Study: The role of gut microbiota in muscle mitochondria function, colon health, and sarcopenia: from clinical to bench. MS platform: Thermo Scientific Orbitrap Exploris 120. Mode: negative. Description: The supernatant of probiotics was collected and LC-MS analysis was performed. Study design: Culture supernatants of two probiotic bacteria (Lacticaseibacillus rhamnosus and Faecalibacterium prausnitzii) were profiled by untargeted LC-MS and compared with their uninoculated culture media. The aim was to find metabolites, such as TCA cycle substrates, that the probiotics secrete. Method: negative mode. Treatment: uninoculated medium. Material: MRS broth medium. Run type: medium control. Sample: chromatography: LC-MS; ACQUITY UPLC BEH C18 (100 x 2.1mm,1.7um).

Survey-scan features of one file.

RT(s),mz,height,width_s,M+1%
175,253.1,6.9e6,3,14
176,213.1,1.4e7,4,11
177,113.0,3.3e7,11,-
177,393.2,1.6e7,6,17
177,143.0,1.4e7,11,-
177,131.0,6.9e6,11,-
177,85.0,5.3e6,11,-
177,215.0,5.2e6,9,8
177,284.1,4.9e6,3,-
177,390.2,3.7e6,3,-
177,547.2,3.2e6,8,22
177,210.1,2.9e6,3,-
177,291.1,2.5e6,3,-
177,468.3,2.2e6,3,31
177,652.4,2.2e6,5,33
177,438.2,1.9e6,5,-
177,203.1,1.0e8,4,9
177,89.0,8.5e7,11,3
177,258.1,5.8e7,3,13
177,71.0,3.8e7,11,3
177,119.0,2.4e7,11,5
177,366.1,7.7e6,9,-
177,149.0,5.3e6,11,9
177,269.1,3.6e6,11,-
177,407.2,3.1e6,9,-
177,400.2,2.5e6,3,-
177,433.2,2.4e6,3,46
177,441.2,2.3e6,3,27
177,424.2,2.2e6,5,-
177,359.2,1.9e6,7,-
178,101.0,3.1e7,11,-
178,225.1,2.0e7,3,10
178,329.2,1.7e7,3,15
178,160.1,1.6e7,3,-
178,304.1,6.5e6,3,-
178,239.1,6.4e6,11,9
178,87.0,5.5e6,11,-
178,222.1,4.3e6,9,-
178,405.2,2.9e6,4,14
178,95.0,2.6e6,11,-
178,429.2,2.6e6,3,33
178,674.4,2.2e6,3,-
179,124.0,1.2e8,3,2
179,383.2,8.0e6,5,17
179,470.3,3.3e6,3,20
179,397.2,2.2e6,3,-
179,199.1,1.7e8,3,8
179,379.1,3.6e7,3,15
179,155.1,3.2e6,4,-
180,244.1,5.1e7,5,11
180,288.2,8.8e6,7,-
180,595.3,5.4e6,3,23
180,177.0,4.9e6,10,-
180,235.1,3.3e6,4,-
180,690.3,2.3e6,3,24
180,427.2,2.2e6,4,-
181,179.1,1.0e8,11,-
181,296.1,6.5e7,3,12
181,105.0,2.2e7,3,-
181,363.2,1.6e7,5,33
181,274.1,1.2e7,5,12
181,217.1,4.9e6,3,-
181,285.1,3.5e6,3,-
181,146.1,2.7e6,4,-
181,345.2,2.5e6,4,-
181,185.1,1.9e6,7,-
181,116.1,8.0e7,3,5
181,267.1,2.2e7,3,11
181,326.1,1.8e7,3,17
181,164.1,9.1e6,3,9
181,236.1,6.4e6,3,-
181,349.2,6.2e6,4,-
181,385.2,4.3e6,5,14
181,355.2,3.5e6,6,-
181,314.1,3.4e6,3,-
181,315.2,3.2e6,4,-
181,375.2,3.0e6,6,-
181,696.4,2.3e6,5,36
181,448.2,2.0e6,3,22
182,360.1,5.9e7,3,17
182,180.1,2.6e7,3,-
182,341.2,6.4e6,3,16
183,128.0,2.7e8,3,5
183,308.1,2.3e8,3,12
183,263.1,4.7e6,3,-
184,161.0,2.1e7,11,-
184,383.1,4.0e6,3,-
184,226.0,2.2e6,3,-
184,206.1,2.1e6,3,-
185,229.1,5.6e6,3,-
185,337.1,1.9e6,3,-
185,157.0,8.3e7,3,8
185,173.1,9.6e6,3,-
185,252.1,2.9e6,3,-
185,271.1,2.3e6,3,-
187,352.9,3.7e7,3,9
187,450.9,2.8e7,3,12
187,114.1,1.6e7,3,5
187,548.9,1.5e7,3,13
187,255.0,1.3e7,4,7
